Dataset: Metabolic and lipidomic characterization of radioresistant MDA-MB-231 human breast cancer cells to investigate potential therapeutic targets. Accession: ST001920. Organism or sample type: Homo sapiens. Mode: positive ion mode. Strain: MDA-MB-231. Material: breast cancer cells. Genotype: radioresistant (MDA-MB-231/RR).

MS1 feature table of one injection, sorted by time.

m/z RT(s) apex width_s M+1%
785.5 116 3.1e4 3 -
616.1 116 2.0e4 3 -
850.5 116 2.0e4 3 -
718.1 116 1.9e4 2 -
1038.2 116 1.9e4 2 81
585.1 117 3.3e4 3 -
777.5 117 1.9e4 1 -
532.4 117 3.6e4 3 -
563.2 117 3.2e4 3 56
833.9 117 2.1e4 2 -
763.4 117 2.3e4 8 -
687.0 117 2.1e4 10 -
797.4 117 1.8e4 3 -
1035.0 117 3.0e4 7 -
758.0 117 2.3e4 3 -
616.9 117 1.8e4 7 -
780.5 117 1.8e4 4 -
628.1 117 1.8e4 3 -
808.6 117 2.3e4 2 -
810.6 117 2.3e4 6 -
896.6 117 2.0e4 2 -
606.7 117 1.9e4 3 -
1014.0 117 2.8e4 5 -
822.7 117 2.5e4 4 -
721.6 117 2.5e4 1 -
784.2 117 2.3e4 2 -
719.8 117 2.1e4 4 -
563.4 118 2.7e4 1 -
986.8 118 2.1e4 2 -
733.6 118 3.3e4 3 -
596.8 118 1.9e4 5 -
593.5 118 2.4e4 4 -
816.0 118 2.4e4 2 -
578.6 118 2.5e4 1 -
1038.8 118 2.3e4 3 -
641.3 118 2.0e4 2 -
763.2 118 1.8e4 1 -
794.2 118 1.9e4 4 -
833.6 119 2.4e4 1 -
1039.7 119 2.2e4 6 -
